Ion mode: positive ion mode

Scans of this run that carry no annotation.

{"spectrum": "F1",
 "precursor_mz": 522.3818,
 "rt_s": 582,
 "msms": [
  {"productMz": 522.3795, "i": 1000},
  {"productMz": 190.9030, "i": 175},
  {"productMz": 351.1785, "i": 86},
  {"productMz": 519.3365, "i": 86},
  {"productMz": 520.3409, "i": 75},
  {"productMz": 90.9769, "i": 73},
  {"productMz": 520.4584, "i": 68},
  {"productMz": 134.0609, "i": 61},
  {"productMz": 286.2909, "i": 59},
  {"productMz": 223.1315, "i": 57},
  {"productMz": 517.8203, "i": 57},
  {"productMz": 329.1610, "i": 55},
  {"productMz": 192.8583, "i": 52},
  {"productMz": 416.0290, "i": 52},
  {"productMz": 518.3848, "i": 52},
  {"productMz": 102.0622, "i": 50},
  {"productMz": 214.0567, "i": 50},
  {"productMz": 290.8428, "i": 50}
]}

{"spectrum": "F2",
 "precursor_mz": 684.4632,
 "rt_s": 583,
 "msms": [
  {"productMz": 682.4915, "i": 1000},
  {"productMz": 684.4702, "i": 974},
  {"productMz": 681.5411, "i": 526},
  {"productMz": 250.1517, "i": 462},
  {"productMz": 682.8078, "i": 436},
  {"productMz": 681.9703, "i": 423},
  {"productMz": 437.2697, "i": 397},
  {"productMz": 108.0877, "i": 372},
  {"productMz": 207.0413, "i": 372},
  {"productMz": 542.4299, "i": 372},
  {"productMz": 681.4575, "i": 372},
  {"productMz": 392.9602, "i": 359},
  {"productMz": 305.8723, "i": 346},
  {"productMz": 309.1434, "i": 346},
  {"productMz": 560.8450, "i": 346},
  {"productMz": 336.2003, "i": 334},
  {"productMz": 364.8971, "i": 334},
  {"productMz": 467.3348, "i": 334}
]}

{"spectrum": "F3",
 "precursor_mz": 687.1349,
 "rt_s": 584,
 "msms": [
  {"productMz": 687.1340, "i": 1000},
  {"productMz": 684.4706, "i": 191},
  {"productMz": 683.9833, "i": 158},
  {"productMz": 683.4850, "i": 152},
  {"productMz": 684.9547, "i": 137},
  {"productMz": 685.4957, "i": 114},
  {"productMz": 685.4658, "i": 107},
  {"productMz": 273.1890, "i": 90},
  {"productMz": 233.1768, "i": 85},
  {"productMz": 685.1421, "i": 63},
  {"productMz": 685.3726, "i": 58},
  {"productMz": 247.8277, "i": 53},
  {"productMz": 490.3174, "i": 52},
  {"productMz": 681.7311, "i": 42},
  {"productMz": 353.8648, "i": 39},
  {"productMz": 215.1407, "i": 38},
  {"productMz": 553.3687, "i": 38},
  {"productMz": 684.5630, "i": 38}
]}

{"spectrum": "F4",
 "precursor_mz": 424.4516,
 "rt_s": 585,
 "msms": [
  {"productMz": 424.4536, "i": 1000},
  {"productMz": 90.9795, "i": 106},
  {"productMz": 238.1223, "i": 101},
  {"productMz": 284.1615, "i": 87},
  {"productMz": 342.2476, "i": 85},
  {"productMz": 223.0941, "i": 77},
  {"productMz": 115.9653, "i": 71},
  {"productMz": 306.2186, "i": 66},
  {"productMz": 369.1803, "i": 66},
  {"productMz": 334.1420, "i": 63},
  {"productMz": 96.0912, "i": 58},
  {"productMz": 365.1875, "i": 58},
  {"productMz": 351.2128, "i": 53},
  {"productMz": 422.2596, "i": 53},
  {"productMz": 135.1133, "i": 50},
  {"productMz": 390.6675, "i": 50},
  {"productMz": 228.2374, "i": 48},
  {"productMz": 382.9554, "i": 48}
]}

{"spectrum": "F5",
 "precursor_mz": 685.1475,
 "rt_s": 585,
 "msms": [
  {"productMz": 683.4865, "i": 1000},
  {"productMz": 681.9755, "i": 470},
  {"productMz": 87.0425, "i": 400},
  {"productMz": 117.0930, "i": 365},
  {"productMz": 679.8209, "i": 339},
  {"productMz": 682.5496, "i": 330},
  {"productMz": 424.2719, "i": 322},
  {"productMz": 631.4243, "i": 322},
  {"productMz": 674.6025, "i": 313},
  {"productMz": 682.4534, "i": 304},
  {"productMz": 555.8712, "i": 296},
  {"productMz": 620.3991, "i": 296},
  {"productMz": 380.2494, "i": 287},
  {"productMz": 384.0205, "i": 287},
  {"productMz": 273.7031, "i": 278},
  {"productMz": 554.3411, "i": 269},
  {"productMz": 175.1357, "i": 261},
  {"productMz": 366.7064, "i": 261}
]}

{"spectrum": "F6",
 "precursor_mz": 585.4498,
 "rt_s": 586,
 "msms": [
  {"productMz": 585.4481, "i": 1000},
  {"productMz": 583.3693, "i": 100},
  {"productMz": 443.7437, "i": 52},
  {"productMz": 388.7794, "i": 47},
  {"productMz": 583.4465, "i": 47},
  {"productMz": 566.9338, "i": 46},
  {"productMz": 582.6202, "i": 46},
  {"productMz": 135.9710, "i": 43},
  {"productMz": 169.0818, "i": 43},
  {"productMz": 349.1855, "i": 43},
  {"productMz": 190.8876, "i": 41},
  {"productMz": 249.1541, "i": 41},
  {"productMz": 375.1171, "i": 38},
  {"productMz": 582.3882, "i": 37},
  {"productMz": 528.2524, "i": 35},
  {"productMz": 583.2839, "i": 35},
  {"productMz": 266.1071, "i": 34},
  {"productMz": 317.1695, "i": 34}
]}

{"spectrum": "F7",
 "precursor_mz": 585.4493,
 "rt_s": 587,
 "msms": [
  {"productMz": 585.4506, "i": 1000},
  {"productMz": 529.3847, "i": 63},
  {"productMz": 80.9473, "i": 37},
  {"productMz": 158.9861, "i": 30},
  {"productMz": 583.4005, "i": 27},
  {"productMz": 497.3038, "i": 26},
  {"productMz": 583.3047, "i": 26},
  {"productMz": 416.7661, "i": 25},
  {"productMz": 348.0209, "i": 25},
  {"productMz": 513.2490, "i": 25},
  {"productMz": 271.1236, "i": 24},
  {"productMz": 401.7552, "i": 23},
  {"productMz": 459.2883, "i": 23},
  {"productMz": 123.0373, "i": 22},
  {"productMz": 169.1456, "i": 21},
  {"productMz": 209.0841, "i": 21},
  {"productMz": 581.9106, "i": 21},
  {"productMz": 151.0370, "i": 20}
]}

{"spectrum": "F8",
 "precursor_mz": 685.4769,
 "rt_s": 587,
 "msms": [
  {"productMz": 683.4362, "i": 1000},
  {"productMz": 247.8314, "i": 816},
  {"productMz": 244.1595, "i": 575},
  {"productMz": 99.0790, "i": 564},
  {"productMz": 511.5780, "i": 506},
  {"productMz": 682.9940, "i": 506},
  {"productMz": 389.2721, "i": 483},
  {"productMz": 185.1147, "i": 425},
  {"productMz": 302.1976, "i": 402},
  {"productMz": 547.3200, "i": 402},
  {"productMz": 682.5819, "i": 402},
  {"productMz": 117.0948, "i": 379},
  {"productMz": 683.1305, "i": 356},
  {"productMz": 175.1379, "i": 345},
  {"productMz": 447.3000, "i": 322},
  {"productMz": 467.3228, "i": 322},
  {"productMz": 87.0437, "i": 310},
  {"productMz": 514.8561, "i": 310}
]}

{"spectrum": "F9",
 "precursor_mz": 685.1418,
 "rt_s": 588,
 "msms": [
  {"productMz": 683.4836, "i": 1000},
  {"productMz": 215.1499, "i": 506},
  {"productMz": 575.4778, "i": 460},
  {"productMz": 193.0779, "i": 414},
  {"productMz": 228.8130, "i": 402},
  {"productMz": 367.2296, "i": 402},
  {"productMz": 174.1415, "i": 391},
  {"productMz": 350.1766, "i": 368},
  {"productMz": 454.9752, "i": 368},
  {"productMz": 213.7850, "i": 356},
  {"productMz": 487.3173, "i": 345},
  {"productMz": 384.7551, "i": 322},
  {"productMz": 363.1699, "i": 310},
  {"productMz": 383.1224, "i": 310},
  {"productMz": 665.5646, "i": 310},
  {"productMz": 683.3490, "i": 310},
  {"productMz": 179.1087, "i": 299},
  {"productMz": 309.2794, "i": 299}
]}

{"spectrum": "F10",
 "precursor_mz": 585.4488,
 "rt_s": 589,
 "msms": [
  {"productMz": 585.4498, "i": 1000},
  {"productMz": 583.2750, "i": 40},
  {"productMz": 583.4054, "i": 33},
  {"productMz": 414.1624, "i": 28},
  {"productMz": 424.3609, "i": 27},
  {"productMz": 583.8918, "i": 25},
  {"productMz": 176.9932, "i": 24},
  {"productMz": 537.9133, "i": 24},
  {"productMz": 547.2065, "i": 24},
  {"productMz": 358.9931, "i": 23},
  {"productMz": 262.9417, "i": 22},
  {"productMz": 582.5421, "i": 22},
  {"productMz": 198.1249, "i": 20},
  {"productMz": 517.9957, "i": 19},
  {"productMz": 119.0129, "i": 18},
  {"productMz": 460.8035, "i": 18},
  {"productMz": 564.3505, "i": 18},
  {"productMz": 581.9277, "i": 18}
]}

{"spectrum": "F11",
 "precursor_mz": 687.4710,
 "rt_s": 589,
 "msms": [
  {"productMz": 687.4736, "i": 1000},
  {"productMz": 684.9575, "i": 231},
  {"productMz": 685.4404, "i": 225},
  {"productMz": 685.9628, "i": 147},
  {"productMz": 162.9063, "i": 101},
  {"productMz": 685.7064, "i": 91},
  {"productMz": 684.4419, "i": 88},
  {"productMz": 173.0871, "i": 86},
  {"productMz": 325.2398, "i": 80},
  {"productMz": 202.1194, "i": 74},
  {"productMz": 133.9753, "i": 72},
  {"productMz": 200.1077, "i": 69},
  {"productMz": 249.0603, "i": 69},
  {"productMz": 267.1795, "i": 69},
  {"productMz": 613.4115, "i": 69},
  {"productMz": 685.8260, "i": 67},
  {"productMz": 349.2118, "i": 65},
  {"productMz": 583.8710, "i": 63}
]}

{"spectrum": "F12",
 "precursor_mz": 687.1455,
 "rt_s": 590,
 "msms": [
  {"productMz": 687.1390, "i": 1000},
  {"productMz": 685.4597, "i": 219},
  {"productMz": 244.1685, "i": 88},
  {"productMz": 117.0891, "i": 82},
  {"productMz": 175.1272, "i": 75},
  {"productMz": 684.4636, "i": 74},
  {"productMz": 99.0776, "i": 66},
  {"productMz": 193.0865, "i": 62},
  {"productMz": 570.3199, "i": 56},
  {"productMz": 157.1063, "i": 53},
  {"productMz": 267.1799, "i": 51},
  {"productMz": 682.9232, "i": 51},
  {"productMz": 684.9473, "i": 51},
  {"productMz": 232.0939, "i": 49},
  {"productMz": 166.1318, "i": 48},
  {"productMz": 612.4158, "i": 48},
  {"productMz": 685.3502, "i": 48},
  {"productMz": 444.2809, "i": 46}
]}

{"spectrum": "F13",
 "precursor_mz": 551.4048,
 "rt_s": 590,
 "msms": [
  {"productMz": 551.4027, "i": 1000},
  {"productMz": 307.1539, "i": 125},
  {"productMz": 549.3661, "i": 125},
  {"productMz": 216.9486, "i": 115},
  {"productMz": 549.4179, "i": 101},
  {"productMz": 475.9705, "i": 98},
  {"productMz": 90.0826, "i": 94},
  {"productMz": 219.1718, "i": 91},
  {"productMz": 485.3193, "i": 91},
  {"productMz": 328.2547, "i": 88},
  {"productMz": 328.9961, "i": 88},
  {"productMz": 532.3682, "i": 88},
  {"productMz": 139.1522, "i": 81},
  {"productMz": 336.8059, "i": 81},
  {"productMz": 341.0220, "i": 77},
  {"productMz": 81.0314, "i": 74},
  {"productMz": 217.9831, "i": 74},
  {"productMz": 314.2702, "i": 74}
]}

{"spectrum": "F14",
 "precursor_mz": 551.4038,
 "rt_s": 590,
 "msms": [
  {"productMz": 551.4062, "i": 1000},
  {"productMz": 85.0988, "i": 147},
  {"productMz": 193.0759, "i": 94},
  {"productMz": 254.8465, "i": 77},
  {"productMz": 346.1889, "i": 74},
  {"productMz": 525.3922, "i": 68},
  {"productMz": 549.3734, "i": 57},
  {"productMz": 203.0579, "i": 55},
  {"productMz": 156.9960, "i": 53},
  {"productMz": 268.1564, "i": 53},
  {"productMz": 281.0554, "i": 53},
  {"productMz": 315.8168, "i": 53},
  {"productMz": 507.3472, "i": 53},
  {"productMz": 527.4108, "i": 53},
  {"productMz": 351.1212, "i": 51},
  {"productMz": 340.9659, "i": 49},
  {"productMz": 531.0101, "i": 49},
  {"productMz": 548.3740, "i": 49}
]}

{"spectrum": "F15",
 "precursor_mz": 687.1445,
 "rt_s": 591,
 "msms": [
  {"productMz": 687.1353, "i": 1000},
  {"productMz": 685.4396, "i": 215},
  {"productMz": 684.4648, "i": 201},
  {"productMz": 683.4711, "i": 142},
  {"productMz": 685.4953, "i": 116},
  {"productMz": 389.2547, "i": 111},
  {"productMz": 670.9657, "i": 84},
  {"productMz": 487.3628, "i": 75},
  {"productMz": 233.1679, "i": 67},
  {"productMz": 673.6810, "i": 65},
  {"productMz": 684.9606, "i": 65},
  {"productMz": 108.0867, "i": 61},
  {"productMz": 238.1330, "i": 58},
  {"productMz": 141.0901, "i": 56},
  {"productMz": 519.1689, "i": 56},
  {"productMz": 427.3231, "i": 55},
  {"productMz": 169.0948, "i": 53},
  {"productMz": 685.1592, "i": 53}
]}

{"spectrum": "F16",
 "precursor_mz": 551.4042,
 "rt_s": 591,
 "msms": [
  {"productMz": 551.4028, "i": 1000},
  {"productMz": 386.9819, "i": 65},
  {"productMz": 549.3604, "i": 60},
  {"productMz": 461.3245, "i": 56},
  {"productMz": 205.0879, "i": 47},
  {"productMz": 161.1049, "i": 46},
  {"productMz": 423.1544, "i": 46},
  {"productMz": 549.7706, "i": 46},
  {"productMz": 228.0020, "i": 43},
  {"productMz": 419.4309, "i": 43},
  {"productMz": 163.0615, "i": 40},
  {"productMz": 229.9521, "i": 39},
  {"productMz": 349.6987, "i": 39},
  {"productMz": 386.7341, "i": 39},
  {"productMz": 540.1958, "i": 39},
  {"productMz": 386.1824, "i": 37},
  {"productMz": 540.3939, "i": 36},
  {"productMz": 249.9740, "i": 35}
]}

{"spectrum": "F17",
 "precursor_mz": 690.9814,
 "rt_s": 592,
 "msms": [
  {"productMz": 687.1368, "i": 1000},
  {"productMz": 687.4702, "i": 961},
  {"productMz": 687.8101, "i": 923},
  {"productMz": 688.1390, "i": 646},
  {"productMz": 286.8721, "i": 174},
  {"productMz": 688.4644, "i": 170},
  {"productMz": 688.8303, "i": 154},
  {"productMz": 553.3610, "i": 145},
  {"productMz": 141.0121, "i": 129},
  {"productMz": 117.0918, "i": 122},
  {"productMz": 173.0840, "i": 122},
  {"productMz": 229.1458, "i": 122},
  {"productMz": 686.7958, "i": 122},
  {"productMz": 225.0499, "i": 119},
  {"productMz": 689.4631, "i": 119},
  {"productMz": 688.6682, "i": 113},
  {"productMz": 687.9854, "i": 109},
  {"productMz": 406.9507, "i": 106}
]}

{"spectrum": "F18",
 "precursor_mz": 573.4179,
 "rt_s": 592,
 "msms": [
  {"productMz": 573.4167, "i": 1000},
  {"productMz": 570.4229, "i": 129},
  {"productMz": 217.1024, "i": 101},
  {"productMz": 414.3781, "i": 92},
  {"productMz": 209.0745, "i": 90},
  {"productMz": 281.3024, "i": 90},
  {"productMz": 571.3515, "i": 90},
  {"productMz": 514.3873, "i": 84},
  {"productMz": 298.7703, "i": 81},
  {"productMz": 273.8940, "i": 78},
  {"productMz": 571.3938, "i": 78},
  {"productMz": 256.0397, "i": 76},
  {"productMz": 116.0713, "i": 73},
  {"productMz": 570.7026, "i": 73},
  {"productMz": 507.8120, "i": 70},
  {"productMz": 165.0528, "i": 67},
  {"productMz": 211.0118, "i": 67},
  {"productMz": 211.1071, "i": 67}
]}

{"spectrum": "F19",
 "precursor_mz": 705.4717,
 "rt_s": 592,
 "msms": [
  {"productMz": 702.9800, "i": 1000},
  {"productMz": 702.4850, "i": 849},
  {"productMz": 702.8140, "i": 657},
  {"productMz": 703.4094, "i": 630},
  {"productMz": 687.1176, "i": 603},
  {"productMz": 203.0522, "i": 520},
  {"productMz": 286.9619, "i": 480},
  {"productMz": 701.9719, "i": 465},
  {"productMz": 703.5355, "i": 465},
  {"productMz": 383.2594, "i": 452},
  {"productMz": 703.4770, "i": 452},
  {"productMz": 207.0681, "i": 397},
  {"productMz": 373.2477, "i": 384},
  {"productMz": 564.3835, "i": 384},
  {"productMz": 169.0214, "i": 370},
  {"productMz": 212.9702, "i": 370},
  {"productMz": 387.2687, "i": 370},
  {"productMz": 703.8254, "i": 370}
]}

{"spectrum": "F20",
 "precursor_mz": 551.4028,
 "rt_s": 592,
 "msms": [
  {"productMz": 551.4028, "i": 1000},
  {"productMz": 549.3607, "i": 53},
  {"productMz": 329.1725, "i": 40},
  {"productMz": 233.0173, "i": 31},
  {"productMz": 250.1396, "i": 31},
  {"productMz": 522.8477, "i": 31},
  {"productMz": 243.2419, "i": 30},
  {"productMz": 334.9876, "i": 29},
  {"productMz": 383.1545, "i": 29},
  {"productMz": 137.0577, "i": 27},
  {"productMz": 246.2013, "i": 27},
  {"productMz": 299.7455, "i": 27},
  {"productMz": 403.2273, "i": 27},
  {"productMz": 207.0580, "i": 26},
  {"productMz": 251.1219, "i": 26},
  {"productMz": 509.1656, "i": 26},
  {"productMz": 548.2053, "i": 26},
  {"productMz": 230.9998, "i": 25}
]}

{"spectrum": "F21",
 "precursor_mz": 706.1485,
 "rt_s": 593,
 "msms": [
  {"productMz": 706.1467, "i": 1000},
  {"productMz": 704.4882, "i": 257},
  {"productMz": 704.0128, "i": 185},
  {"productMz": 702.4791, "i": 172},
  {"productMz": 702.9752, "i": 139},
  {"productMz": 703.5123, "i": 136},
  {"productMz": 687.1345, "i": 134},
  {"productMz": 687.4780, "i": 116},
  {"productMz": 267.1681, "i": 105},
  {"productMz": 363.9152, "i": 100},
  {"productMz": 704.1456, "i": 98},
  {"productMz": 488.3392, "i": 95},
  {"productMz": 622.0594, "i": 93},
  {"productMz": 305.1907, "i": 90},
  {"productMz": 108.0865, "i": 87},
  {"productMz": 686.8193, "i": 87},
  {"productMz": 380.1340, "i": 82},
  {"productMz": 583.9048, "i": 82}
]}

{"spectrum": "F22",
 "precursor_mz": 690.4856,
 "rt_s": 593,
 "msms": [
  {"productMz": 687.4706, "i": 1000},
  {"productMz": 687.1353, "i": 885},
  {"productMz": 690.4885, "i": 692},
  {"productMz": 686.8076, "i": 545},
  {"productMz": 687.7969, "i": 401},
  {"productMz": 108.0863, "i": 276},
  {"productMz": 272.1717, "i": 228},
  {"productMz": 687.9908, "i": 224},
  {"productMz": 688.1393, "i": 183},
  {"productMz": 688.9788, "i": 176},
  {"productMz": 688.4855, "i": 157},
  {"productMz": 621.4062, "i": 122},
  {"productMz": 200.8861, "i": 106},
  {"productMz": 274.7824, "i": 106},
  {"productMz": 481.3111, "i": 106},
  {"productMz": 686.9869, "i": 106},
  {"productMz": 315.2033, "i": 103},
  {"productMz": 81.0324, "i": 99}
]}

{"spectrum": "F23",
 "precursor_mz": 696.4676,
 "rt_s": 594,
 "msms": [
  {"productMz": 696.4615, "i": 1000},
  {"productMz": 190.9033, "i": 263},
  {"productMz": 694.4671, "i": 246},
  {"productMz": 694.5049, "i": 229},
  {"productMz": 466.8037, "i": 155},
  {"productMz": 324.8896, "i": 145},
  {"productMz": 671.8796, "i": 141},
  {"productMz": 693.3341, "i": 141},
  {"productMz": 591.6432, "i": 135},
  {"productMz": 616.9293, "i": 128},
  {"productMz": 378.2246, "i": 121},
  {"productMz": 137.0678, "i": 115},
  {"productMz": 310.2071, "i": 115},
  {"productMz": 497.8362, "i": 115},
  {"productMz": 693.4396, "i": 115},
  {"productMz": 380.2655, "i": 111},
  {"productMz": 483.3605, "i": 111},
  {"productMz": 200.1233, "i": 108}
]}

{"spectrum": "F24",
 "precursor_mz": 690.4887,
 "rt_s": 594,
 "msms": [
  {"productMz": 687.1372, "i": 1000},
  {"productMz": 687.4674, "i": 669},
  {"productMz": 686.8032, "i": 381},
  {"productMz": 690.4837, "i": 253},
  {"productMz": 688.4872, "i": 235},
  {"productMz": 687.7957, "i": 195},
  {"productMz": 687.9937, "i": 181},
  {"productMz": 117.0928, "i": 150},
  {"productMz": 687.2586, "i": 95},
  {"productMz": 149.0980, "i": 91},
  {"productMz": 687.9370, "i": 84},
  {"productMz": 257.1607, "i": 82},
  {"productMz": 203.1230, "i": 80},
  {"productMz": 302.2112, "i": 76},
  {"productMz": 331.1309, "i": 76},
  {"productMz": 688.0699, "i": 76},
  {"productMz": 547.3625, "i": 74},
  {"productMz": 185.1154, "i": 72}
]}

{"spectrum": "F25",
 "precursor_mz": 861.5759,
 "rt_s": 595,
 "msms": [
  {"productMz": 861.5743, "i": 1000},
  {"productMz": 283.2591, "i": 229},
  {"productMz": 286.2184, "i": 195},
  {"productMz": 859.1007, "i": 168},
  {"productMz": 780.5060, "i": 161},
  {"productMz": 375.0234, "i": 140},
  {"productMz": 198.8892, "i": 130},
  {"productMz": 512.0016, "i": 120},
  {"productMz": 859.2206, "i": 116},
  {"productMz": 858.0652, "i": 113},
  {"productMz": 858.5544, "i": 110},
  {"productMz": 108.0842, "i": 106},
  {"productMz": 175.1321, "i": 103},
  {"productMz": 189.0515, "i": 103},
  {"productMz": 299.1743, "i": 103},
  {"productMz": 604.1272, "i": 103},
  {"productMz": 834.4547, "i": 103},
  {"productMz": 201.1085, "i": 96}
]}

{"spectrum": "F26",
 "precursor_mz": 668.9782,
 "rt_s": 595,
 "msms": [
  {"productMz": 668.9802, "i": 1000},
  {"productMz": 665.4656, "i": 266},
  {"productMz": 376.2217, "i": 118},
  {"productMz": 667.4406, "i": 118},
  {"productMz": 308.6906, "i": 115},
  {"productMz": 665.9865, "i": 112},
  {"productMz": 467.3032, "i": 109},
  {"productMz": 83.0883, "i": 105},
  {"productMz": 111.1198, "i": 99},
  {"productMz": 172.9884, "i": 99},
  {"productMz": 205.1143, "i": 99},
  {"productMz": 666.9758, "i": 99},
  {"productMz": 311.2848, "i": 95},
  {"productMz": 501.2438, "i": 95},
  {"productMz": 666.4283, "i": 89},
  {"productMz": 215.1463, "i": 86},
  {"productMz": 293.1301, "i": 86},
  {"productMz": 432.7299, "i": 86}
]}

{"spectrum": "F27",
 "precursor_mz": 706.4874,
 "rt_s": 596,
 "msms": [
  {"productMz": 706.4832, "i": 1000},
  {"productMz": 703.4911, "i": 147},
  {"productMz": 702.9859, "i": 82},
  {"productMz": 704.5003, "i": 72},
  {"productMz": 703.9820, "i": 60},
  {"productMz": 248.1671, "i": 59},
  {"productMz": 704.8351, "i": 50},
  {"productMz": 704.4401, "i": 47},
  {"productMz": 704.1324, "i": 46},
  {"productMz": 325.8876, "i": 44},
  {"productMz": 704.6600, "i": 44},
  {"productMz": 602.4136, "i": 40},
  {"productMz": 702.7254, "i": 40},
  {"productMz": 704.0190, "i": 40},
  {"productMz": 243.1573, "i": 39},
  {"productMz": 302.7101, "i": 39},
  {"productMz": 309.2846, "i": 39},
  {"productMz": 359.2425, "i": 39}
]}

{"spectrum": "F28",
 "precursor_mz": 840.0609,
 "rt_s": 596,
 "msms": [
  {"productMz": 840.0673, "i": 1000},
  {"productMz": 837.2399, "i": 398},
  {"productMz": 837.5928, "i": 328},
  {"productMz": 309.2770, "i": 239},
  {"productMz": 805.5520, "i": 224},
  {"productMz": 837.0668, "i": 209},
  {"productMz": 283.2629, "i": 194},
  {"productMz": 117.0895, "i": 189},
  {"productMz": 757.0386, "i": 189},
  {"productMz": 762.0299, "i": 184},
  {"productMz": 719.0392, "i": 164},
  {"productMz": 531.3069, "i": 159},
  {"productMz": 389.1152, "i": 154},
  {"productMz": 836.2089, "i": 154},
  {"productMz": 838.0689, "i": 154},
  {"productMz": 424.3447, "i": 149},
  {"productMz": 418.3808, "i": 144},
  {"productMz": 759.9911, "i": 124}
]}

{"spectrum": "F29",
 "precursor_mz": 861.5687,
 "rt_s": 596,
 "msms": [
  {"productMz": 861.5766, "i": 1000},
  {"productMz": 783.0330, "i": 174},
  {"productMz": 378.9210, "i": 129},
  {"productMz": 859.0859, "i": 110},
  {"productMz": 858.5948, "i": 104},
  {"productMz": 860.0413, "i": 104},
  {"productMz": 531.6219, "i": 96},
  {"productMz": 857.5528, "i": 96},
  {"productMz": 378.9476, "i": 93},
  {"productMz": 483.3124, "i": 93},
  {"productMz": 859.2507, "i": 93},
  {"productMz": 858.3867, "i": 90},
  {"productMz": 345.1721, "i": 81},
  {"productMz": 355.2495, "i": 81},
  {"productMz": 634.7112, "i": 81},
  {"productMz": 585.3895, "i": 79},
  {"productMz": 859.5607, "i": 79},
  {"productMz": 255.2409, "i": 73}
]}

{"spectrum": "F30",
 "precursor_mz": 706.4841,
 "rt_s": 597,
 "msms": [
  {"productMz": 706.4797, "i": 1000},
  {"productMz": 703.4455, "i": 79},
  {"productMz": 704.4976, "i": 77},
  {"productMz": 703.4951, "i": 71},
  {"productMz": 702.9988, "i": 70},
  {"productMz": 563.3841, "i": 51},
  {"productMz": 302.2067, "i": 49},
  {"productMz": 389.2590, "i": 49},
  {"productMz": 669.0470, "i": 42},
  {"productMz": 697.8539, "i": 41},
  {"productMz": 186.1310, "i": 40},
  {"productMz": 704.7051, "i": 39},
  {"productMz": 410.2160, "i": 38},
  {"productMz": 704.1528, "i": 38},
  {"productMz": 326.2180, "i": 37},
  {"productMz": 345.2352, "i": 37},
  {"productMz": 190.8990, "i": 35},
  {"productMz": 217.1044, "i": 35}
]}
